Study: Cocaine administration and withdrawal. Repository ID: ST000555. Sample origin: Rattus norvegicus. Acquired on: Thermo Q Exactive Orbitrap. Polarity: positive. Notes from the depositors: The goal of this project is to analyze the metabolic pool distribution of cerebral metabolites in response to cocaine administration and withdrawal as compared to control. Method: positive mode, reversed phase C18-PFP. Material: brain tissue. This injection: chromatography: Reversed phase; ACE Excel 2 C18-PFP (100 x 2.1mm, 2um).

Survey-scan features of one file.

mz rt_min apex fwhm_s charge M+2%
182.1 2.65 3.5e4 9 - -
460.2 2.65 2.9e4 2 - -
966.3 2.65 2.8e4 3 - -
580.3 2.66 1.1e5 2 - -
569.1 2.66 7.0e4 2 - -
349.2 2.66 4.9e4 2 - -
627.0 2.66 3.8e4 5 - -
692.1 2.66 3.5e4 5 - -
530.1 2.66 1.2e5 2 1 -
295.1 2.66 8.6e4 2 1 -
209.1 2.66 8.3e4 2 - -
706.8 2.66 4.2e4 4 - -
173.1 2.66 3.4e4 8 - -
527.1 2.66 3.1e4 3 1 -
502.4 2.67 1.3e5 3 1 10
836.4 2.67 5.3e4 4 - -
794.1 2.67 3.0e4 3 - -
195.9 2.68 1.3e5 7 - -
375.1 2.68 1.2e5 2 1 -
671.0 2.68 5.4e4 3 - -
638.8 2.68 3.1e4 3 - -
224.2 2.68 5.2e4 2 - -
199.0 2.68 4.7e4 6 - -
197.0 2.68 3.7e4 9 - -
511.0 2.68 3.3e4 2 - -
563.9 2.69 1.4e5 2 - -
650.9 2.69 6.0e4 4 1 -
751.6 2.69 5.7e4 2 1 -
565.3 2.69 4.7e4 3 - -
162.1 2.69 3.5e4 8 - -
248.1 2.69 2.9e4 2 - -
505.2 2.69 2.8e4 3 - -
698.5 2.70 6.4e4 3 - -
672.9 2.70 4.4e4 3 - -
588.1 2.70 4.0e4 4 - -
690.2 2.70 3.6e4 3 - -
898.2 2.70 3.2e4 3 - -
504.5 2.70 2.9e4 4 - -
598.0 2.71 1.1e5 2 - -
526.1 2.71 9.1e4 3 - -
539.6 2.71 9.0e4 3 - -
429.9 2.71 8.7e4 2 1 -
644.1 2.71 6.9e4 2 - -
212.3 2.71 4.8e4 6 - -
528.9 2.71 3.0e4 5 - -
674.1 2.71 9.8e4 4 1 -
700.2 2.71 8.8e4 2 - -
611.1 2.71 7.2e4 4 - -
761.3 2.71 7.0e4 3 - -
718.8 2.71 6.7e4 2 1 -
771.0 2.71 5.6e4 2 - -
770.1 2.71 4.4e4 3 - -
713.0 2.71 4.2e4 2 - -
267.2 2.71 3.9e4 3 - -
705.1 2.71 3.2e4 2 - -
659.3 2.71 3.2e4 3 - -
611.8 2.71 3.1e4 6 - -
561.9 2.71 2.9e4 2 - -
466.4 2.72 1.0e5 3 - -
451.9 2.72 8.4e4 1 - -
642.1 2.72 6.9e4 2 - -
558.0 2.72 4.7e4 3 - -
957.3 2.72 4.5e4 4 - -
924.7 2.72 3.8e4 2 1 -
577.9 2.72 3.8e4 2 - -
722.3 2.72 3.7e4 4 - -
561.0 2.72 3.7e4 2 - -
513.8 2.72 3.5e4 2 - -
333.7 2.72 3.2e4 4 - -
384.0 2.72 2.9e4 3 - -
462.8 2.72 2.8e4 3 - -
367.8 2.72 1.0e5 3 1 -
460.8 2.72 5.1e4 2 1 -
369.9 2.72 4.7e4 2 - -
312.9 2.72 2.8e4 5 - -
154.2 2.73 1.1e5 2 - -
259.8 2.73 1.0e5 2 - -
231.2 2.73 9.0e4 2 - -
939.3 2.73 8.4e4 3 - -
350.1 2.73 6.0e4 3 - -
975.9 2.73 5.6e4 3 1 -
156.2 2.73 5.0e4 3 - -
721.8 2.73 5.0e4 3 - -
996.2 2.73 4.7e4 3 - -
747.0 2.73 4.5e4 2 - -
352.9 2.73 3.9e4 3 - -
855.9 2.73 3.5e4 2 - -
724.5 2.73 2.9e4 5 - -
347.9 2.74 1.3e5 2 1 -
350.9 2.74 1.2e5 2 - -
939.9 2.74 8.6e4 3 - -
231.9 2.74 7.2e4 2 - -
747.8 2.74 6.9e4 3 - -
701.3 2.74 6.7e4 4 - -
367.3 2.74 4.3e4 3 - -
877.8 2.74 4.1e4 3 - -
754.3 2.74 4.1e4 3 - -
899.8 2.74 3.9e4 3 - -
901.1 2.74 3.8e4 2 - -
896.4 2.74 3.7e4 4 - -
963.8 2.74 3.7e4 2 - -
990.7 2.74 3.4e4 2 1 -
958.3 2.74 3.3e4 2 - -
940.3 2.74 1.2e5 2 - -
722.7 2.74 1.1e5 4 - -
932.4 2.74 9.6e4 3 - -
993.9 2.74 9.0e4 2 1 -
865.8 2.74 7.1e4 4 - -
914.4 2.74 6.6e4 3 1 -
929.1 2.74 5.0e4 2 - -
736.0 2.74 4.5e4 2 - -
846.0 2.74 4.2e4 3 - -
703.5 2.74 3.9e4 7 - -
899.3 2.74 3.8e4 5 - -
711.7 2.74 3.4e4 3 - -
837.8 2.74 3.2e4 3 1 -
962.2 2.74 3.1e4 5 - -
438.1 2.75 1.3e5 3 - -
704.8 2.75 1.1e5 2 - -
865.4 2.75 6.7e4 2 - -
954.6 2.75 6.5e4 1 1 -
646.3 2.75 4.9e4 2 - -
960.3 2.75 4.6e4 2 - -
748.5 2.75 4.3e4 3 - -
756.7 2.75 4.0e4 5 - -
861.1 2.75 3.9e4 4 - -
951.6 2.75 3.6e4 2 - -
783.4 2.75 3.3e4 5 - -
562.4 2.75 3.0e4 2 - -
716.3 2.76 1.3e5 2 - -
555.2 2.76 7.9e4 2 1 -
697.0 2.76 6.8e4 2 - -
652.8 2.76 5.6e4 3 - -
667.7 2.76 5.0e4 3 - -
671.4 2.76 4.7e4 4 - -
720.9 2.76 4.0e4 4 - -
457.3 2.76 4.0e4 2 - -
947.2 2.76 3.4e4 3 - -
407.3 2.76 2.9e4 2 - -
669.7 2.76 1.1e5 3 - -
815.2 2.76 8.7e4 2 1 -
184.0 2.76 3.8e4 6 - -
543.4 2.76 3.3e4 4 - -
824.1 2.77 8.4e4 2 1 -
594.5 2.77 6.0e4 3 - -
152.2 2.77 4.6e4 5 - -
339.3 2.77 4.0e4 2 - -
349.3 2.77 3.5e4 2 - -
672.5 2.78 6.7e4 3 - -
396.8 2.78 6.2e4 4 - -
518.3 2.78 4.4e4 2 - -
537.7 2.78 4.2e4 4 - -
105.1 2.78 3.8e4 41 - -
791.8 2.78 3.6e4 9 1 -
101.2 2.78 2.8e4 33 - -
663.6 2.78 2.8e4 4 - -
238.2 2.78 1.2e5 2 1 -
643.0 2.78 1.2e5 2 - -
553.9 2.78 5.4e4 2 - -
240.2 2.78 4.6e4 2 - -
790.3 2.78 3.9e4 3 - -
302.2 2.78 3.5e4 2 - -
622.2 2.78 3.3e4 3 - -
629.2 2.78 3.0e4 2 - -
538.6 2.79 6.3e4 2 - -
800.2 2.79 4.8e4 4 - -
473.1 2.79 4.7e4 3 - -
334.2 2.79 4.5e4 3 - -
920.2 2.79 4.2e4 3 1 -
429.0 2.79 4.2e4 4 - -
668.6 2.79 4.0e4 3 - -
928.4 2.79 3.6e4 2 - -
737.2 2.79 3.1e4 6 - -
179.3 2.79 3.0e4 8 - -
323.1 2.80 6.2e4 2 1 -
742.7 2.80 4.9e4 3 - -
803.7 2.80 4.7e4 3 - -
595.6 2.80 3.0e4 4 - -
493.6 2.80 1.3e5 2 - -
739.4 2.80 1.3e5 4 - -
619.6 2.80 8.5e4 2 1 -
714.4 2.80 6.2e4 4 1 -
531.2 2.80 5.6e4 2 - -
872.8 2.80 4.9e4 1 - -
563.5 2.80 4.3e4 5 - -
753.0 2.80 4.2e4 4 - -
706.3 2.80 4.1e4 2 - -
750.8 2.80 3.8e4 4 - -
755.8 2.80 3.7e4 5 - -
610.5 2.80 2.9e4 4 - -
985.8 2.81 1.4e5 4 1 -
178.1 2.81 1.3e5 2 - -
819.0 2.81 9.9e4 2 1 -
161.1 2.81 9.0e4 2 - -
531.5 2.81 5.2e4 4 - -
394.1 2.81 4.8e4 3 - -
752.7 2.81 4.5e4 4 - -
530.6 2.81 4.3e4 3 - -
451.2 2.81 4.3e4 3 - -
561.2 2.81 3.8e4 3 - -
645.0 2.81 3.2e4 3 - -
623.1 2.81 2.9e4 6 - -
873.7 2.82 6.2e4 2 - -
882.1 2.82 5.9e4 2 1 -
600.7 2.82 5.7e4 2 - -
982.8 2.82 3.8e4 3 - -
830.8 2.82 3.1e4 5 - -
148.2 2.82 3.0e4 11 - -
604.0 2.82 3.0e4 2 - -
664.9 2.82 1.1e5 3 1 -
727.1 2.82 9.0e4 2 - -
727.9 2.82 7.4e4 2 - -
545.8 2.82 6.8e4 4 - -
212.2 2.82 6.6e4 3 - -
733.3 2.82 6.4e4 2 - -
522.0 2.82 6.1e4 3 1 -
371.2 2.82 4.9e4 3 1 -
792.4 2.82 4.0e4 2 - -
549.4 2.82 3.9e4 2 - -
430.3 2.82 3.7e4 2 - -
440.4 2.82 3.7e4 2 - -
459.0 2.82 3.6e4 2 - -
688.7 2.82 3.2e4 4 - -
216.2 2.82 2.9e4 9 - -
779.9 2.82 2.8e4 5 - -
574.6 2.83 1.1e5 2 1 -
808.6 2.83 9.7e4 3 - -
673.1 2.83 9.5e4 2 - -
768.3 2.83 8.6e4 2 - -
524.0 2.83 6.9e4 2 - -
694.3 2.83 6.5e4 2 - -
340.3 2.83 4.8e4 4 1 -
950.2 2.83 4.3e4 2 - -
588.6 2.83 4.3e4 3 - -
402.2 2.83 4.2e4 2 - -
562.1 2.83 3.7e4 5 - -
710.7 2.83 3.7e4 5 1 -
229.1 2.83 3.6e4 2 - -
573.2 2.83 3.4e4 4 - -
896.9 2.83 3.2e4 2 - -
528.3 2.83 3.1e4 6 - -
596.5 2.83 3.1e4 4 - -
658.8 2.83 3.0e4 3 - -
544.6 2.83 2.8e4 3 - -
149.1 2.84 1.2e5 9 - -
604.9 2.84 6.9e4 4 - -
636.5 2.84 6.7e4 6 - -
735.7 2.84 5.5e4 4 - -
733.6 2.84 4.2e4 7 - -
512.3 2.84 3.2e4 5 - -
635.7 2.84 6.2e4 2 - -
237.1 2.84 4.2e4 3 - -
587.7 2.84 3.4e4 4 - -
681.5 2.84 2.9e4 4 - -
709.7 2.85 1.1e5 4 - -
682.5 2.85 9.7e4 2 - -
661.1 2.85 8.6e4 2 - -
593.1 2.85 6.2e4 2 - -
852.7 2.85 5.8e4 4 1 -
594.2 2.85 4.6e4 2 - -
276.2 2.85 4.2e4 2 - -
693.8 2.85 4.1e4 4 - -
846.9 2.85 3.3e4 2 - -
339.2 2.86 1.2e5 2 - -
651.3 2.86 8.7e4 4 1 -
526.7 2.86 5.8e4 3 - -
509.3 2.86 5.7e4 5 - -
426.3 2.86 5.6e4 5 - -
860.8 2.86 5.2e4 4 1 -
880.9 2.86 4.9e4 2 - -
717.3 2.86 4.7e4 6 - -
333.2 2.86 4.1e4 2 - -
332.1 2.86 3.4e4 7 - -
271.1 2.86 7.8e4 2 - -
846.4 2.86 7.5e4 5 - -
770.2 2.86 6.3e4 3 - -
717.6 2.86 6.0e4 8 - -
907.8 2.86 4.7e4 3 - -
267.1 2.86 4.0e4 3 - -
735.4 2.86 3.8e4 3 - -
595.3 2.86 3.7e4 3 - -
405.4 2.86 3.5e4 3 - -
484.9 2.86 3.3e4 3 - -
508.1 2.87 9.6e4 4 - -
595.0 2.87 9.0e4 3 1 -
399.3 2.87 7.5e4 2 1 -
891.3 2.87 3.4e4 3 - -
94.5 2.87 2.9e4 7 - -
789.0 2.88 1.0e5 4 - -
606.1 2.88 5.4e4 3 - -
530.3 2.88 3.1e4 7 - -
760.4 2.89 1.2e5 1 1 -
728.7 2.89 8.3e4 4 1 -
456.8 2.89 7.7e4 3 - -
474.1 2.89 7.6e4 3 1 -
602.2 2.89 4.8e4 3 - -
678.3 2.89 4.8e4 4 - -
600.8 2.89 4.5e4 2 - -
437.7 2.89 4.1e4 3 - -
519.5 2.89 3.3e4 3 - -
278.2 2.89 3.0e4 3 - -
560.1 2.89 1.0e5 2 1 -
314.2 2.89 6.2e4 2 - -
508.9 2.89 5.9e4 3 - -
634.0 2.89 5.0e4 5 - -
692.7 2.89 5.0e4 2 - -
541.4 2.89 4.6e4 4 - -
681.1 2.89 4.0e4 5 - -
910.5 2.89 3.6e4 3 - -
691.8 2.89 3.6e4 5 - -
847.2 2.89 3.6e4 5 - -
772.7 2.89 3.4e4 4 - -
899.0 2.89 3.3e4 7 - -
530.9 2.89 3.1e4 3 - -
584.1 2.89 2.9e4 4 - -
670.2 2.90 1.3e5 2 1 -
445.2 2.90 1.3e5 2 1 -
95.2 2.90 9.4e4 7 - -
529.2 2.90 9.2e4 2 - -
535.0 2.90 5.3e4 5 - -
806.1 2.90 5.0e4 4 - -
646.6 2.90 4.9e4 4 - -
868.6 2.90 4.0e4 4 - -
689.3 2.90 3.7e4 2 - -
629.2 2.90 3.6e4 2 - -
980.8 2.90 3.3e4 5 - -
235.3 2.90 2.9e4 4 - -
654.4 2.91 1.2e5 4 - -
679.3 2.91 1.2e5 2 - -
768.6 2.91 1.2e5 3 - -
687.3 2.91 1.1e5 3 - -
195.0 2.91 7.8e4 11 - -
645.4 2.91 6.8e4 6 - -
935.9 2.91 5.7e4 2 - -
685.5 2.91 5.7e4 2 - -
683.2 2.91 5.3e4 2 - -
792.5 2.91 5.2e4 3 - -
874.6 2.91 3.6e4 3 - -
663.3 2.91 3.6e4 3 - -
712.5 2.91 3.4e4 3 1 -
615.0 2.91 8.0e4 7 - -
831.6 2.91 7.2e4 4 1 -
679.0 2.91 6.9e4 3 - -
682.2 2.91 6.4e4 4 - -
663.8 2.91 5.1e4 4 - -
540.8 2.91 4.9e4 4 - -
649.9 2.91 4.8e4 4 - -
690.4 2.91 4.7e4 7 - -
834.4 2.91 4.5e4 2 - -
561.4 2.91 4.4e4 4 - -
762.5 2.91 3.7e4 3 - -
984.0 2.91 3.6e4 5 - -
550.4 2.91 3.0e4 3 - -
822.5 2.92 1.2e5 2 1 -
821.2 2.92 1.0e5 4 1 -
659.7 2.92 8.9e4 6 - -
650.2 2.92 7.2e4 2 - -
824.4 2.92 7.2e4 2 - -
687.7 2.92 7.0e4 6 - -
656.6 2.92 6.6e4 3 - -
849.8 2.92 6.2e4 2 - -
373.1 2.92 6.2e4 4 - -
665.3 2.92 6.1e4 2 - -
646.0 2.92 5.9e4 3 - -
700.9 2.92 5.8e4 4 - -
859.7 2.92 5.8e4 3 - -
724.3 2.92 5.7e4 4 - -
666.1 2.92 5.6e4 2 - -
748.6 2.92 4.8e4 2 - -
674.1 2.92 4.6e4 4 - -
830.3 2.92 4.6e4 2 - -
836.6 2.92 4.2e4 5 - -
493.9 2.92 4.1e4 3 - -
766.2 2.92 3.7e4 5 - -
862.0 2.92 3.0e4 2 - -
765.0 2.92 2.8e4 4 - -
820.6 2.93 1.3e5 2 - -
727.0 2.93 1.1e5 4 1 -
657.2 2.93 1.1e5 2 1 -
453.9 2.93 1.1e5 3 1 -
892.4 2.93 7.7e4 3 1 -
858.8 2.93 6.3e4 2 - -
748.0 2.93 5.6e4 6 - -
835.1 2.93 5.4e4 3 - -
901.1 2.93 5.1e4 4 - -
900.3 2.93 4.6e4 4 - -
894.6 2.93 4.5e4 4 1 -
828.5 2.93 3.9e4 8 - -
697.5 2.93 3.9e4 3 - -
718.5 2.93 3.9e4 5 - -
608.1 2.93 3.8e4 4 - -
945.9 2.93 3.5e4 2 - -
760.1 2.93 3.0e4 4 - -
888.8 2.93 2.9e4 3 - -
980.3 2.93 2.8e4 3 - -
918.9 2.93 7.7e4 4 1 -
810.6 2.93 7.4e4 7 - -
514.6 2.93 5.1e4 4 - -
411.8 2.93 4.4e4 3 - -
716.4 2.93 4.2e4 11 - -
